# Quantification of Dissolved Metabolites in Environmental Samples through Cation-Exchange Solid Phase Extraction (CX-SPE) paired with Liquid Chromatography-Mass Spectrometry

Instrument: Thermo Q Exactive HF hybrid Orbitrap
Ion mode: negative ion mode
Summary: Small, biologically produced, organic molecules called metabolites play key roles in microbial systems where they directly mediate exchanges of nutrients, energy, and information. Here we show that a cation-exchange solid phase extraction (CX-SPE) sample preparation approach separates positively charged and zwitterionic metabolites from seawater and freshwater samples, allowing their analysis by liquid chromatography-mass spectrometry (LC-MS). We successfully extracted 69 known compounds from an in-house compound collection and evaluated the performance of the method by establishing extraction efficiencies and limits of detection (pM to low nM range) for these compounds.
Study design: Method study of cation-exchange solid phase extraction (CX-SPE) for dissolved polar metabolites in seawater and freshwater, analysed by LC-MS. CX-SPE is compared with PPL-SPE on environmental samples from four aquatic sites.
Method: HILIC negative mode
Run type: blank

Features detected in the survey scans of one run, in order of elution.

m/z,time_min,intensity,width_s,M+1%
192.089,19.44,3.7e4,71,-
61.017,19.46,8.3e4,14,-
197.083,19.46,4.1e4,70,-
160.949,19.46,3.6e4,8,-
114.935,19.47,9.8e4,10,-
61.009,19.47,4.2e4,40,-
118.951,19.49,3.6e4,29,-
136.014,19.51,4.0e4,22,-
139.937,19.51,3.5e4,55,-
145.983,19.51,3.4e4,46,-
188.082,19.51,3.4e4,16,-
346.873,19.57,3.5e4,7,-
114.935,19.61,6.7e4,9,-
123.067,19.61,3.4e4,34,-
61.005,19.62,4.3e4,8,-
171.102,19.62,4.3e4,60,-
214.081,19.64,2.1e5,38,-
135.055,19.64,1.7e5,71,-
96.008,19.64,1.5e5,64,-
120.019,19.64,1.5e5,45,-
199.073,19.64,6.8e4,8,-
224.094,19.64,4.4e4,13,-
131.061,19.64,4.2e4,26,-
206.068,19.64,4.1e4,17,-
163.051,19.64,3.9e4,20,-
98.965,19.64,3.7e4,14,-
124.059,19.64,3.7e4,15,-
126.066,19.64,3.6e4,10,-
223.073,19.64,3.6e4,17,-
179.093,19.64,3.5e4,12,-
188.046,19.64,3.4e4,16,-
221.068,19.64,3.4e4,13,-
187.073,19.66,3.6e4,14,-
201.089,19.67,3.7e4,24,-
204.989,19.69,2.1e5,17,23
114.935,19.69,8.0e4,10,-
242.176,19.69,4.4e4,85,-
93.020,19.69,4.3e4,14,-
426.860,19.69,3.7e4,27,-
210.932,19.69,3.4e4,29,-
61.017,19.74,8.2e4,12,-
119.946,19.75,3.6e4,31,-
542.799,19.75,3.4e4,29,-
129.091,19.77,9.6e4,365,-
211.062,19.77,4.2e4,12,-
61.010,19.77,3.6e4,8,-
370.864,19.79,9.9e4,9,-
260.874,19.79,3.4e4,26,-
138.941,19.80,4.4e4,29,-
61.115,19.82,1.8e5,27,-
258.100,19.82,3.8e4,26,-
119.035,19.84,4.3e4,35,-
119.043,19.84,3.7e4,44,-
142.061,19.84,3.5e4,10,-
139.014,19.84,3.5e4,31,-
367.882,19.85,5.6e4,7,-
112.998,19.87,5.3e4,61,-
151.070,19.87,4.3e4,92,-
115.075,19.88,1.6e5,124,-
109.003,19.88,4.0e4,23,-
101.060,19.92,2.1e5,243,-
143.035,19.93,9.3e4,4,-
131.043,19.93,5.5e4,43,-
158.055,19.93,5.4e4,56,-
187.098,19.93,4.5e4,36,-
172.970,19.93,4.5e4,46,-
257.116,19.93,4.2e4,35,-
110.939,19.93,3.9e4,7,-
82.960,19.93,3.6e4,51,-
107.060,19.93,3.5e4,50,-
190.081,19.93,3.4e4,33,-
89.013,19.95,2.0e5,16,-
114.935,19.95,6.3e4,9,-
61.027,19.95,6.0e4,8,-
182.047,19.95,5.5e4,10,-
176.065,19.95,4.2e4,22,-
195.067,19.95,4.0e4,16,-
83.032,19.95,3.3e4,11,-
96.969,19.97,1.3e5,388,-
101.035,19.98,8.3e4,51,-
182.931,19.98,3.6e4,19,-
99.008,19.98,3.6e4,10,-
136.014,20.00,4.3e4,24,-
244.906,20.01,1.1e5,217,-
78.958,20.01,4.6e4,48,-
167.046,20.05,4.5e4,35,-
129.045,20.05,3.4e4,10,-
312.012,20.06,7.6e4,101,-
152.082,20.06,4.0e4,10,-
116.034,20.08,5.6e4,24,-
164.057,20.11,4.4e4,69,-
98.966,20.11,4.3e4,10,-
112.014,20.13,4.7e4,11,-
215.010,20.13,3.8e4,10,-
339.200,20.15,4.5e4,39,-
61.010,20.15,4.2e4,21,-
114.935,20.16,6.1e4,8,-
238.109,20.16,4.3e4,90,-
61.036,20.18,5.2e4,47,-
182.057,20.21,6.3e4,32,-
